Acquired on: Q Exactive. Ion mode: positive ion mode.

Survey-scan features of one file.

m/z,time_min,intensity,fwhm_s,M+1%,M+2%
270.315,3.96,8.2e4,65,-,-
84.044,3.96,8.0e4,37,-,-
205.086,3.96,7.0e4,22,-,-
510.162,3.96,6.2e4,13,-,-
368.135,3.96,5.8e4,16,-,-
587.221,3.98,3.9e5,37,-,-
181.084,3.98,2.3e5,48,-,-
458.119,3.98,2.1e5,49,-,-
180.023,3.98,2.0e5,34,-,-
409.052,3.98,7.1e4,19,-,-
700.571,3.98,7.0e4,10,-,-
172.061,3.98,6.2e4,19,-,-
250.941,3.98,6.1e4,15,-,-
157.013,3.98,5.5e4,6,-,-
754.536,3.98,4.9e4,9,-,-
136.057,4.01,2.6e5,21,-,-
515.079,4.01,1.9e5,90,-,-
189.039,4.01,1.3e5,74,-,-
586.225,4.01,1.1e5,33,-,-
421.078,4.01,9.0e4,39,-,-
590.173,4.01,8.6e4,30,-,-
574.179,4.01,6.5e4,16,-,-
496.128,4.01,6.4e4,36,-,-
180.079,4.03,4.1e5,28,-,-
148.060,4.03,3.2e5,19,-,-
420.094,4.03,1.5e5,57,-,-
136.055,4.03,1.1e5,18,-,-
87.399,4.03,1.0e5,7,-,-
506.172,4.03,9.8e4,40,-,-
139.050,4.03,8.2e4,179,-,-
137.035,4.03,6.4e4,10,-,-
858.598,4.03,5.4e4,15,-,-
180.080,4.06,3.0e5,16,-,-
199.071,4.06,2.8e5,27,-,-
618.167,4.06,1.5e5,33,-,-
460.074,4.06,1.3e5,52,-,-
530.079,4.06,1.1e5,21,-,-
447.092,4.06,9.5e4,13,-,-
393.159,4.06,9.5e4,54,-,-
87.623,4.06,7.6e4,25,-,-
692.558,4.06,6.7e4,24,-,-
136.105,4.06,5.8e4,13,-,-
123.100,4.06,5.1e4,10,-,-
439.108,4.08,3.2e5,51,-,-
403.065,4.08,1.4e5,65,-,-
542.153,4.08,9.0e4,30,-,-
484.147,4.08,8.8e4,31,-,-
514.083,4.08,8.2e4,30,-,-
518.188,4.08,8.1e4,86,-,-
502.084,4.08,7.8e4,10,-,-
780.587,4.08,5.1e4,19,-,-
196.083,4.11,4.7e5,24,-,-
509.071,4.11,1.9e5,45,-,-
178.072,4.11,1.5e5,34,-,-
290.123,4.11,1.1e5,36,-,-
233.046,4.11,1.1e5,39,-,-
191.066,4.11,9.1e4,18,-,-
378.156,4.11,6.2e4,13,-,-
214.071,4.11,5.8e4,10,-,-
255.034,4.11,5.8e4,16,-,-
505.168,4.13,4.5e5,94,-,-
263.084,4.13,4.1e5,22,-,-
72.044,4.13,2.0e5,9,-,-
571.084,4.13,1.5e5,55,-,-
504.172,4.13,1.3e5,57,-,-
700.154,4.13,1.1e5,18,-,-
588.158,4.13,1.0e5,21,-,-
343.048,4.13,9.4e4,39,-,-
705.109,4.13,9.4e4,12,-,-
674.175,4.13,8.7e4,12,-,-
310.094,4.13,7.7e4,15,-,-
492.100,4.16,3.3e5,51,-,-
203.055,4.16,3.0e5,49,-,-
569.211,4.16,1.9e5,39,-,-
412.089,4.16,1.8e5,31,-,-
218.139,4.16,1.5e5,33,-,-
748.576,4.16,6.5e4,18,-,-
87.399,4.18,1.3e5,10,-,-
242.100,4.18,7.8e4,24,-,-
180.067,4.18,5.4e4,9,-,-
287.055,4.18,5.2e4,9,-,-
486.126,4.21,3.7e5,22,-,-
431.060,4.21,2.9e5,25,-,-
491.024,4.21,2.7e5,24,-,-
281.099,4.21,1.9e5,28,-,-
384.119,4.21,1.5e5,39,-,-
600.158,4.21,1.3e5,76,-,-
586.142,4.21,1.3e5,16,-,-
453.103,4.21,1.2e5,37,-,-
143.154,4.21,1.1e5,43,-,-
718.164,4.21,1.0e5,16,-,-
173.092,4.21,1.0e5,31,-,-
84.620,4.21,8.5e4,6,-,-
310.113,4.21,8.3e4,16,-,-
280.102,4.21,7.3e4,19,-,-
81.394,4.21,6.6e4,31,-,-
152.071,4.21,6.5e4,7,-,-
608.057,4.21,5.8e4,12,-,-
311.037,4.23,2.5e5,45,-,-
424.109,4.23,2.0e5,18,-,-
723.120,4.23,1.2e5,19,-,-
632.147,4.23,1.0e5,18,-,-
321.082,4.23,8.6e4,10,-,-
137.046,4.23,8.4e4,19,-,-
309.227,4.23,7.8e4,6,-,-
679.130,4.23,7.5e4,7,-,-
187.041,4.23,7.2e4,48,-,-
241.154,4.26,3.3e5,49,-,-
450.141,4.26,1.9e5,36,-,-
491.081,4.26,1.0e5,24,-,-
400.243,4.26,8.3e4,151,-,-
128.034,4.26,8.0e4,7,-,-
227.103,4.26,7.9e4,43,-,-
430.064,4.26,7.6e4,16,-,-
344.045,4.28,3.4e5,37,-,-
347.108,4.28,3.1e5,33,-,-
454.100,4.28,3.0e5,36,-,-
474.054,4.28,2.2e5,30,-,-
440.084,4.28,1.8e5,33,-,-
467.132,4.28,1.8e5,19,38,-
261.108,4.28,1.6e5,34,-,-
118.088,4.28,1.6e5,15,-,-
261.000,4.28,1.6e5,43,-,-
574.069,4.28,1.3e5,33,-,-
330.118,4.28,1.2e5,31,-,-
512.124,4.28,1.1e5,24,-,-
229.155,4.28,1.1e5,55,-,-
266.068,4.28,1.1e5,42,-,-
451.124,4.28,9.1e4,24,-,-
396.113,4.28,8.9e4,37,-,-
422.022,4.28,8.9e4,30,-,-
839.632,4.28,7.7e4,18,-,-
856.582,4.28,7.2e4,21,-,-
511.158,4.30,2.4e5,49,-,-
347.078,4.30,2.3e5,49,-,-
84.508,4.30,2.1e5,36,-,-
202.035,4.30,1.6e5,84,-,-
72.044,4.30,1.5e5,15,-,-
278.087,4.30,1.4e5,67,-,-
87.399,4.30,1.2e5,7,-,-
193.083,4.30,1.1e5,16,-,-
568.131,4.30,1.1e5,18,-,-
500.142,4.30,1.1e5,70,-,-
543.185,4.30,1.1e5,27,-,-
472.112,4.30,1.0e5,19,-,-
143.034,4.30,9.8e4,87,-,-
168.069,4.30,8.8e4,9,-,-
84.620,4.30,8.8e4,28,-,-
396.094,4.30,8.5e4,22,-,-
307.113,4.30,7.4e4,34,-,-
87.511,4.30,6.9e4,40,-,-
317.098,4.30,6.9e4,21,-,-
730.573,4.30,6.4e4,16,-,-
215.139,4.33,1.8e5,39,-,-
600.121,4.33,1.8e5,39,-,-
637.197,4.33,1.1e5,22,-,-
485.129,4.33,8.0e4,22,-,-
604.168,4.35,3.0e5,19,25,-
261.072,4.35,2.3e5,39,-,-
529.170,4.35,1.8e5,39,-,-
216.087,4.35,1.7e5,51,-,-
202.107,4.35,1.6e5,43,-,-
796.583,4.35,1.1e5,16,-,-
617.187,4.35,1.1e5,25,-,-
613.196,4.35,8.9e4,12,-,-
508.195,4.35,8.8e4,31,-,-
157.013,4.35,7.0e4,16,-,-
87.623,4.38,8.9e4,40,-,-
668.203,4.38,8.5e4,10,-,-
862.625,4.38,8.1e4,19,-,-
484.111,4.38,8.0e4,10,-,-
127.098,4.38,6.4e4,15,-,-
207.124,4.38,6.3e4,13,-,-
636.193,4.40,3.8e5,21,-,-
584.184,4.40,3.5e5,21,-,-
530.168,4.40,2.9e5,21,-,-
176.120,4.40,2.7e5,21,-,-
103.054,4.40,1.9e5,27,-,-
423.092,4.40,1.9e5,49,-,-
556.131,4.40,1.4e5,31,-,-
644.205,4.40,1.3e5,18,-,-
586.159,4.40,1.1e5,25,-,-
496.340,4.40,1.1e5,40,-,-
388.123,4.40,1.1e5,22,-,-
583.187,4.40,1.0e5,19,-,-
634.178,4.40,1.0e5,15,-,-
228.123,4.40,1.0e5,146,-,-
187.181,4.40,9.7e4,31,-,-
367.103,4.40,9.4e4,30,-,-
412.111,4.40,9.1e4,33,-,-
705.524,4.40,7.9e4,9,-,-
81.394,4.40,7.5e4,16,-,-
184.097,4.40,6.9e4,28,-,-
628.210,4.43,4.7e5,25,-,-
614.194,4.43,3.3e5,21,-,-
540.195,4.43,3.2e5,21,-,-
618.184,4.43,3.2e5,27,-,-
627.176,4.43,3.1e5,21,-,-
574.157,4.43,2.9e5,22,-,-
131.049,4.43,2.4e5,27,-,-
